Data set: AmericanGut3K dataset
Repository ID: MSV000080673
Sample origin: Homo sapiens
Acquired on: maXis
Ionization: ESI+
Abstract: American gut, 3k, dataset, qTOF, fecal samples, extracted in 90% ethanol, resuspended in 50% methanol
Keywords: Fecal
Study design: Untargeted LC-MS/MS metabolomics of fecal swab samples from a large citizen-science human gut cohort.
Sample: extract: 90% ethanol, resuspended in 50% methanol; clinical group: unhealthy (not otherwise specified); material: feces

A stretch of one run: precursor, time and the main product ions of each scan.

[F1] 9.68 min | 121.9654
83.0628(423)
100.9468(268)
119.0771(309)
121.9652(1000)

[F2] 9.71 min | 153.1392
95.0735(54)
106.0667(42)
110.0707(96)
112.0648(50)
135.0537(42)
135.0909(46)
153.1400(1000)

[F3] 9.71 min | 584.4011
191.9597(103)
227.9303(159)
259.1699(75)
280.9131(122)
282.2764(112)
283.2816(135)
298.3051(112)
300.3029(140)
340.3185(84)
415.0923(84)
435.3659(122)
462.6830(75)
475.9883(107)
558.0063(346)
559.0206(98)
565.3431(173)
581.1904(103)
581.3269(93)
581.6016(93)
582.3644(860)
582.4117(112)
582.5787(154)
582.8230(229)
582.8738(341)
584.4016(1000)

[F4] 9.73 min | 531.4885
101.0675(39)
144.0936(40)
209.1884(50)
214.2178(48)
227.0298(31)
360.9902(42)
361.1439(35)
378.0339(33)
438.2910(40)
460.0362(31)
484.3733(29)
484.7173(51)
528.3982(46)
528.4261(44)
529.3611(57)
529.5534(48)
531.4861(1000)

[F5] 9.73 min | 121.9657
82.0633(183)
121.9691(1000)

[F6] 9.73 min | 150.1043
90.9751(81)
91.0573(144)
107.0650(61)
107.0872(107)
117.0539(49)
133.0757(55)
134.0695(78)
135.0953(75)
136.0887(84)
150.1040(1000)

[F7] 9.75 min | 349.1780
133.0864(816)
147.0130(684)
170.0960(711)
204.0576(553)
249.1115(816)
274.9772(447)
284.1592(816)
295.1980(500)
311.1358(553)
331.1857(606)
347.1791(1000)

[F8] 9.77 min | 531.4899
101.0706(45)
158.9661(29)
165.0901(12)
187.1160(15)
194.1532(19)
195.0592(19)
226.9555(42)
229.9550(19)
264.1802(16)
304.1114(25)
335.0493(13)
367.0344(20)
428.2497(16)
517.9956(28)
525.2289(15)
528.2772(26)
528.4525(14)
528.7239(22)
529.2091(16)
529.3741(43)
529.4368(19)
531.4877(1000)

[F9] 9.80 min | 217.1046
90.9792(51)
134.0988(99)
174.1029(51)
175.0518(56)
199.1696(62)
200.0463(71)
201.1220(113)
217.1042(1000)

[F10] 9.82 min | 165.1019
83.0610(125)
84.0409(31)
124.0866(1000)
125.0819(97)
147.0940(40)
148.0894(88)
156.1109(37)

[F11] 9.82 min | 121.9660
104.9078(118)
121.9655(1000)

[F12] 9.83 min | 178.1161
84.0800(354)
91.0518(380)
119.0502(1000)
138.1045(329)
148.0793(405)
161.0789(430)

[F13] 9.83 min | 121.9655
121.9662(1000)
122.0796(166)
122.1011(245)

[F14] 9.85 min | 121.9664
95.0610(98)
121.9668(1000)

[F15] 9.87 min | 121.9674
98.1225(73)
121.9655(1000)

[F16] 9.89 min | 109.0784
83.0592(49)
87.0027(38)
93.0417(41)
109.0761(1000)

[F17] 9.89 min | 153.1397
96.0803(80)
110.0712(55)
111.0558(50)
111.0905(73)
113.0753(118)
123.0982(80)
125.0842(73)
153.1396(1000)

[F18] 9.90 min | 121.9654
121.0629(80)
121.0787(65)
121.9652(1000)
122.0642(59)
122.0968(296)

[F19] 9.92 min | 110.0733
94.0673(39)
97.0103(77)
108.0387(60)
110.0716(1000)

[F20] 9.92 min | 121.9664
82.0690(100)
95.0583(62)
121.9665(1000)

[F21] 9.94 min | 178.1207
109.0730(56)
113.0886(60)
119.0481(149)
133.0723(32)
136.1035(69)
137.1059(40)
139.1171(33)
150.0708(37)
151.0981(39)
160.0914(90)
178.1226(1000)

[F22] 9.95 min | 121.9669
82.9313(41)
83.0588(48)
121.9657(1000)

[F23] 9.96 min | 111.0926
93.0433(44)
109.0793(74)
111.0914(1000)

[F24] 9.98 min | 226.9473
90.9774(1000)
140.9948(68)
158.9621(289)
167.1774(46)
184.0266(104)
186.0217(79)
186.0813(74)
187.0952(57)
188.0811(68)
201.1143(63)
226.9487(60)

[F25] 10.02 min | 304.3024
92.8997(41)
121.0303(82)
142.9348(46)
143.0482(64)
147.0148(139)
168.0372(301)
169.0367(46)
186.0696(41)
190.0178(252)
212.2350(201)
222.0746(69)
259.0523(49)
260.0084(64)
269.1732(62)
275.1714(72)
287.1134(72)
302.1748(59)
302.2693(54)
304.3016(1000)

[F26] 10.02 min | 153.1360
111.0719(412)
124.0882(376)
125.1109(1000)
136.1121(259)
151.1602(659)

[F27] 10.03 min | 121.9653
105.0673(53)
121.9675(1000)

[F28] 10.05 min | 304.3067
91.0538(468)
147.0198(143)
168.0349(344)
172.0898(195)
177.1637(130)
190.0198(182)
212.2341(1000)
242.1454(169)
258.0032(195)
302.2051(143)
302.2973(169)

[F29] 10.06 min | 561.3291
126.0661(68)
186.9906(77)
189.0807(71)
190.9054(68)
267.1122(86)
282.2649(101)
310.3121(89)
310.8219(61)
343.2211(71)
345.4016(86)
375.9579(64)
379.0439(104)
447.2720(89)
457.2617(68)
479.3239(89)
497.4410(104)
514.3860(61)
515.3128(101)
516.3261(120)
544.8244(86)
546.5252(126)
558.4314(83)
559.2498(83)
559.3879(1000)
559.5229(500)
559.5912(74)
559.6376(74)
561.3230(923)

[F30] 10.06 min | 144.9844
121.9660(1000)
122.9694(21)
131.9614(198)
144.9824(429)
